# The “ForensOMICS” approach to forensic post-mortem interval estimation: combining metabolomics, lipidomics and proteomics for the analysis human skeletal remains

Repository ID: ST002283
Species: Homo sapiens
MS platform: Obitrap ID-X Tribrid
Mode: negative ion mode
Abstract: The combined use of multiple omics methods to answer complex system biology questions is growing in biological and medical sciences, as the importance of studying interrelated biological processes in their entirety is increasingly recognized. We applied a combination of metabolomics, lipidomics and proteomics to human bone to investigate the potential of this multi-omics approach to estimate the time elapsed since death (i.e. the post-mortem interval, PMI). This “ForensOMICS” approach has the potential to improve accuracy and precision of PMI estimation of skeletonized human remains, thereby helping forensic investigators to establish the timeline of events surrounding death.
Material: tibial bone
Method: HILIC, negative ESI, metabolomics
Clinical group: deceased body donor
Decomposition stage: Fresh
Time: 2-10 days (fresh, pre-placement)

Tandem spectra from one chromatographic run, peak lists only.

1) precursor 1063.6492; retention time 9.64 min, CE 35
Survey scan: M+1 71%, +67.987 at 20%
112.9849[1.00]; 847.3049[0.27]; 248.9586[0.25]; 472.2739[0.24]; 284.3362[0.22]
312.3206[0.22]; 456.0430[0.22]; 104.8912[0.15]

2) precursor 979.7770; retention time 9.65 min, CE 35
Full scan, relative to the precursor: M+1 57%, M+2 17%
933.6686[1.00]; 281.2471[0.33]; 164.9263[0.28]; 801.5732[0.23]; 504.4044[0.18]
582.6017[0.17]; 253.2131[0.16]; 515.4368[0.16]; 177.0482[0.16]; 510.2038[0.16]

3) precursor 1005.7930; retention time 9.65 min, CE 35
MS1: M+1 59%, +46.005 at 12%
941.7791[1.00]; 864.4734[0.52]; 229.1243[0.50]; 880.6707[0.45]; 178.9037[0.34]
118.9409[0.29]

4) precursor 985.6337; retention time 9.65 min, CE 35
800.6670[1.00]; 718.8537[0.63]; 263.2828[0.59]; 229.0821[0.56]; 406.8848[0.56]
263.1567[0.55]; 188.8094[0.48]; 124.1401[0.39]; 102.0140[0.38]; 97.1024[0.31]

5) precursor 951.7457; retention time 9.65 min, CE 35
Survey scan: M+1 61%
281.2467[1.00]; 255.2312[0.62]; 343.0502[0.24]; 679.6743[0.23]; 234.0214[0.21]
140.1605[0.18]; 220.9483[0.18]; 111.0845[0.15]; 104.8957[0.11]

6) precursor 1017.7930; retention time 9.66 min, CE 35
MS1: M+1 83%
281.2463[1.00]; 713.5440[0.47]; 488.1092[0.45]; 292.1343[0.44]; 399.8850[0.40]
305.3419[0.39]; 173.0870[0.37]; 196.2088[0.35]; 157.8589[0.33]; 153.9728[0.33]

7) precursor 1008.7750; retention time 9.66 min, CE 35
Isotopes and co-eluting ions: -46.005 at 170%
281.2475[1.00]; 495.2455[0.77]; 333.9423[0.67]; 286.2247[0.67]; 222.1401[0.64]
135.0463[0.55]; 115.8833[0.45]; 118.8380[0.43]; 112.9843[0.41]; 113.8592[0.41]

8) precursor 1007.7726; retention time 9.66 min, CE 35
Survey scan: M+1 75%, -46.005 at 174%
943.7841[1.00]; 244.2313[0.77]; 439.4127[0.76]; 605.4410[0.75]; 146.9226[0.70]
753.7203[0.67]; 347.1663[0.67]; 244.2484[0.64]; 796.8591[0.63]; 256.0804[0.62]

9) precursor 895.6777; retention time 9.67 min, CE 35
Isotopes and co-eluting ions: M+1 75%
849.5724[1.00]; 873.4832[0.22]; 409.7105[0.22]; 365.9430[0.22]; 457.1398[0.19]
192.0823[0.17]; 228.2021[0.16]; 188.8596[0.14]; 167.1004[0.14]; 115.9588[0.12]

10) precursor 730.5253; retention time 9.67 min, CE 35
684.4360[1.00]; 462.2881[0.84]; 552.3388[0.71]; 594.3863[0.68]; 558.4128[0.33]
730.5336[0.17]; 480.2979[0.08]; 375.2382[0.06]; 261.1328[0.04]; 612.3955[0.04]

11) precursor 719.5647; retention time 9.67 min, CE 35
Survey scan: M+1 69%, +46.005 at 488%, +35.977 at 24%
674.5663[1.00]; 628.5229[0.80]; 112.9854[0.42]; 674.3638[0.39]; 466.3887[0.39]
369.4087[0.35]; 131.8945[0.35]; 649.2945[0.34]; 203.7662[0.33]; 506.9968[0.33]

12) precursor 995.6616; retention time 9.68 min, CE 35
799.6666[1.00]; 112.9849[0.83]; 180.9719[0.17]; 168.0422[0.12]; 859.6843[0.10]
283.2632[0.08]; 281.2473[0.08]; 876.0244[0.08]; 165.1675[0.07]; 455.3505[0.07]
